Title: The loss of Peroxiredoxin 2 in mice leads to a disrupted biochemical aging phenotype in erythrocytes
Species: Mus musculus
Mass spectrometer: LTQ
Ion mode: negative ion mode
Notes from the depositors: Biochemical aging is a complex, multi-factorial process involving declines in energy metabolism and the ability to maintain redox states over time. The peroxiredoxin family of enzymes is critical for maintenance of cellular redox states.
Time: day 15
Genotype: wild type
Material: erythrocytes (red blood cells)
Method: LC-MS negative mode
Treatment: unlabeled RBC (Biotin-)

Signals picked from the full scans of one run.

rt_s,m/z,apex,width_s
307,822.2,3.7e3,4
307,554.9,2.3e3,6
307,495.2,2.0e3,6
307,861.3,1.7e3,5
307,790.4,1.6e3,3
307,836.3,1.5e3,7
307,860.3,1.5e3,4
307,847.3,3.6e3,2
307,414.5,3.2e3,6
307,422.1,2.5e3,5
307,437.4,2.1e3,2
307,774.7,1.9e3,7
307,476.5,1.7e3,5
307,842.0,1.7e3,6
307,528.4,1.5e3,4
307,589.6,1.4e3,4
308,357.2,1.5e4,3
308,425.1,2.9e3,3
308,452.4,2.5e3,8
308,438.6,2.2e3,2
308,421.2,1.6e3,3
308,520.6,1.5e3,4
308,508.2,1.5e3,8
308,264.3,6.0e3,2
308,273.3,4.5e3,4
308,902.8,2.9e3,4
308,737.6,1.9e3,3
308,433.7,1.7e3,4
308,521.3,1.3e3,5
309,263.2,1.5e4,2
309,181.2,5.6e3,26
309,712.3,2.7e3,4
309,777.7,2.4e3,4
309,518.4,2.0e3,4
309,515.0,1.8e3,5
309,525.6,1.7e3,5
309,457.6,1.6e3,5
309,694.2,1.3e3,3
309,389.6,1.4e4,3
309,222.2,2.5e3,3
309,491.9,1.8e3,3
310,325.2,1.3e4,2
310,212.2,6.7e3,18
310,389.1,5.7e3,5
310,286.4,4.5e3,4
310,456.7,2.3e3,5
310,835.3,1.9e3,3
310,802.5,1.8e3,10
310,437.0,1.3e3,4
310,379.4,1.0e4,4
310,425.4,5.5e3,3
310,432.2,5.3e3,4
310,634.1,3.0e3,3
310,322.6,2.5e3,6
310,463.3,2.4e3,3
310,658.3,2.2e3,5
310,556.4,1.8e3,9
310,266.4,1.5e4,2
310,291.2,1.1e4,5
310,726.3,8.1e3,2
310,451.2,3.7e3,2
310,462.3,3.5e3,3
310,423.3,3.4e3,3
310,656.2,3.1e3,3
310,498.9,2.2e3,3
310,580.4,2.1e3,4
310,493.0,2.1e3,7
310,502.3,2.0e3,2
310,467.5,1.9e3,5
310,881.8,1.3e3,5
311,290.2,1.4e4,2
311,756.3,1.1e4,2
311,363.4,5.6e3,2
311,490.4,3.7e3,5
311,763.4,2.5e3,7
311,585.2,2.4e3,4
311,561.4,1.8e3,5
311,874.0,1.6e3,4
311,106.0,1.1e4,6
311,429.4,4.3e3,4
311,846.3,4.1e3,5
311,351.2,2.9e3,5
311,487.4,2.8e3,6
311,434.1,2.8e3,2
311,880.0,2.5e3,4
311,736.3,2.5e3,6
311,493.9,2.4e3,3
311,485.4,2.2e3,6
311,759.6,2.1e3,4
311,260.1,2.0e3,6
311,730.4,1.9e3,4
311,580.1,1.8e3,6
311,766.4,1.8e3,3
311,780.3,1.5e3,6
311,501.2,1.4e3,7
312,355.3,1.2e4,2
312,359.5,6.0e3,3
312,462.9,5.8e3,2
312,457.2,5.6e3,3
312,428.1,4.1e3,1
312,859.7,3.0e3,4
312,574.7,2.7e3,3
312,221.2,6.8e3,3
312,406.3,5.7e3,2
312,247.3,5.7e3,3
312,405.2,4.3e3,4
312,240.3,3.8e3,5
312,875.0,2.3e3,5
312,902.8,2.3e3,4
312,546.4,2.1e3,3
312,877.7,1.4e3,3
312,424.8,1.4e4,2
312,770.2,1.1e4,2
312,328.7,1.0e4,5
312,385.2,9.1e3,2
312,230.2,6.2e3,10
312,678.1,5.3e3,2
312,391.2,5.3e3,5
312,392.3,4.3e3,5
312,174.3,4.1e3,9
312,287.2,3.2e3,8
312,835.0,2.9e3,3
312,494.8,2.5e3,3
312,581.1,2.4e3,4
312,901.0,1.9e3,4
312,444.2,1.8e3,3
312,661.3,1.7e3,5
312,624.3,1.6e3,3
312,549.1,1.4e3,3
313,362.5,9.5e3,2
313,245.1,6.7e3,3
313,476.7,4.2e3,3
313,665.3,3.3e3,1
313,808.0,2.9e3,6
313,727.2,2.9e3,5
313,746.4,2.6e3,3
313,597.5,2.2e3,4
313,875.5,2.0e3,3
313,872.3,1.6e3,3
313,667.6,1.6e3,4
313,320.5,1.5e4,4
313,144.3,1.0e4,15
313,343.2,8.5e3,5
313,356.3,6.3e3,8
313,246.1,3.5e3,2
313,805.6,1.8e3,3
314,644.2,1.1e4,3
314,323.2,8.8e3,2
314,360.2,8.4e3,3
314,393.3,6.3e3,4
314,427.3,6.0e3,6
314,569.1,5.4e3,2
314,834.1,5.0e3,11
314,654.2,4.8e3,2
314,515.4,4.5e3,2
314,231.1,4.2e3,17
314,570.5,3.9e3,4
314,508.1,3.6e3,2
314,378.5,3.0e3,3
314,630.1,2.9e3,3
314,649.2,2.6e3,3
314,821.3,2.4e3,5
314,841.6,2.1e3,3
314,472.4,1.9e3,6
314,506.3,1.6e3,5
314,438.3,7.3e3,2
314,370.4,6.7e3,4
314,650.1,5.1e3,3
314,365.3,5.1e3,11
314,517.5,5.1e3,2
314,236.3,4.7e3,4
314,512.3,3.3e3,2
314,738.5,2.4e3,5
314,668.4,2.0e3,3
315,388.1,9.9e3,2
315,791.9,9.7e3,4
315,270.4,8.4e3,8
315,448.5,6.7e3,3
315,416.3,5.6e3,7
315,470.8,5.3e3,3
315,435.2,4.3e3,12
315,565.3,4.0e3,3
315,352.4,3.9e3,3
315,498.5,2.8e3,3
315,505.3,2.6e3,5
315,289.2,1.5e4,5
315,760.4,1.4e4,2
315,478.1,1.1e4,3
315,262.2,9.9e3,2
315,488.2,7.2e3,5
315,223.2,6.7e3,8
315,178.2,5.9e3,9
315,261.3,5.1e3,6
315,502.8,5.0e3,2
315,286.7,4.4e3,3
315,477.2,4.4e3,5
315,408.4,3.1e3,6
315,504.3,2.5e3,8
315,371.1,1.5e4,7
315,464.5,1.3e4,3
315,443.3,1.2e4,2
315,454.5,1.2e4,3
315,474.4,1.0e4,4
315,406.5,7.5e3,3
315,207.2,6.8e3,7
315,479.4,6.0e3,1
315,441.5,5.7e3,4
315,460.1,5.3e3,3
315,162.2,5.3e3,9
315,506.5,4.8e3,3
315,411.3,4.7e3,5
315,461.4,4.7e3,3
315,203.1,4.3e3,5
315,555.7,3.5e3,4
315,822.2,2.6e3,4
315,493.5,2.2e3,2
315,717.8,1.9e3,4
315,657.5,1.8e3,2
315,773.5,1.6e3,5
316,366.4,1.5e4,2
316,432.8,1.1e4,4
316,392.5,7.4e3,2
316,465.3,7.3e3,6
316,731.5,4.7e3,2
316,349.2,4.6e3,6
316,468.3,3.2e3,6
316,903.7,1.5e3,5
316,405.4,5.8e3,3
316,294.3,5.7e3,4
316,433.4,4.4e3,6
317,326.8,1.3e4,4
317,406.7,1.2e4,5
317,901.5,1.0e4,3
317,238.4,1.0e4,2
317,764.5,9.6e3,8
317,237.2,8.8e3,4
317,268.5,8.5e3,7
317,118.3,7.0e3,7
317,535.5,6.3e3,3
317,440.4,6.3e3,4
317,526.6,5.9e3,2
317,522.2,5.5e3,5
317,722.6,4.8e3,3
317,590.8,3.1e3,3
317,616.5,3.0e3,3
317,105.9,1.5e4,3
317,844.2,1.4e4,2
317,136.2,1.4e4,3
317,848.4,9.0e3,3
317,723.4,8.0e3,2
317,335.4,8.0e3,3
317,598.3,6.6e3,3
317,500.3,6.6e3,2
317,586.7,5.5e3,2
317,862.4,5.2e3,2
317,775.4,4.7e3,3
317,541.4,4.4e3,2
318,793.7,1.3e4,5
318,516.2,1.2e4,2
318,379.1,1.1e4,3
318,802.6,1.0e4,4
318,750.2,9.5e3,2
318,533.4,9.5e3,3
318,369.3,8.7e3,5
318,170.2,8.2e3,4
318,708.2,7.6e3,2
318,336.2,7.2e3,4
318,266.3,7.1e3,9
318,843.3,6.4e3,4
318,757.8,6.3e3,4
318,389.8,6.2e3,2
318,248.3,5.4e3,3
318,570.3,3.0e3,4
318,639.8,1.8e3,4
318,197.4,1.5e4,2
318,361.2,1.3e4,2
318,305.2,1.2e4,2
318,545.1,1.0e4,3
318,547.8,1.0e4,3
318,210.3,9.2e3,7
318,127.3,9.1e3,4
318,469.8,8.8e3,4
318,559.7,8.2e3,4
318,246.3,8.1e3,4
318,334.8,7.8e3,2
318,116.2,7.7e3,5
318,531.3,6.3e3,5
318,463.3,6.1e3,4
318,275.3,1.5e4,5
318,501.2,1.0e4,5
318,376.8,5.0e3,2
318,140.3,4.1e3,2
318,350.7,3.7e3,4
319,634.7,5.9e3,2
319,414.6,4.8e3,3
319,395.4,1.0e4,2
319,820.2,1.0e4,6
319,354.2,8.6e3,4
319,138.2,8.4e3,26
319,638.3,5.9e3,2
319,492.2,5.4e3,6
319,451.6,3.6e3,3
319,843.9,3.0e3,2
320,394.8,1.4e4,2
320,374.5,1.1e4,4
320,513.2,1.1e4,2
320,476.4,8.9e3,4
320,472.2,4.4e3,2
320,202.3,4.0e3,3
320,450.6,3.1e3,2
320,240.4,1.4e4,2
320,234.2,1.0e4,2
320,499.3,8.8e3,2
320,392.0,8.5e3,2
320,432.2,7.7e3,2
320,490.6,6.7e3,3
320,762.7,4.7e3,3
320,526.3,3.8e3,5
320,563.2,2.1e3,3
320,390.4,1.4e4,3
320,402.3,1.3e4,1
320,131.2,1.3e4,12
320,356.2,1.1e4,2
320,232.1,9.5e3,2
320,530.7,9.2e3,2
320,810.6,9.2e3,3
320,577.7,9.1e3,3
320,177.2,8.8e3,9
320,407.4,8.7e3,7
320,336.7,8.6e3,2
320,130.2,8.2e3,3
320,826.6,7.0e3,1
320,575.5,6.6e3,3
320,806.2,5.7e3,4
320,430.2,5.6e3,8
320,493.3,5.4e3,3
320,748.7,5.1e3,3
320,683.9,3.6e3,2
320,549.4,3.2e3,5
321,441.3,1.2e4,3
321,420.5,1.0e4,4
321,647.8,9.7e3,3
321,322.3,8.9e3,3
321,377.4,8.8e3,6
321,600.4,8.6e3,1
321,487.3,7.6e3,3
321,247.2,7.5e3,7
321,573.3,6.4e3,4
321,525.6,6.3e3,3
321,408.3,6.2e3,4
321,836.5,5.4e3,6
321,597.4,5.2e3,4
321,738.5,3.9e3,4
321,624.5,1.4e4,3
321,287.3,1.3e4,2
321,322.7,1.3e4,3
321,479.4,1.2e4,3
321,466.6,1.2e4,2
321,148.2,1.1e4,4
321,586.1,5.2e3,2
321,160.2,5.1e3,3
321,452.5,4.7e3,4
321,668.1,4.3e3,4
321,540.3,4.0e3,3
321,611.8,3.7e3,3
321,440.5,1.3e4,1
321,622.7,1.3e4,2
321,498.3,8.8e3,2
321,572.4,5.7e3,4
321,675.1,5.5e3,3
321,637.6,5.2e3,1
321,108.0,5.1e3,10
322,218.3,9.6e3,1
322,459.2,9.2e3,3
322,496.4,7.5e3,3
322,644.6,5.8e3,9
322,433.5,5.2e3,2
322,246.6,4.1e3,2
322,752.6,3.0e3,2
322,426.4,1.4e4,4
322,335.4,8.5e3,7
322,462.6,5.8e3,4
322,904.0,2.6e3,5
322,388.1,1.2e4,5
322,791.7,7.1e3,2
322,188.3,6.1e3,4
322,502.2,5.8e3,3
322,450.5,5.2e3,2
322,680.0,5.0e3,2
322,803.2,3.2e3,3
323,106.0,1.5e4,3
323,531.4,1.2e4,3
323,438.5,1.1e4,2
323,216.3,5.8e3,7
323,206.3,5.6e3,7
323,661.6,5.4e3,2
323,476.6,4.9e3,2
323,224.2,3.9e3,7
323,724.6,2.7e3,3
323,371.3,1.1e4,4
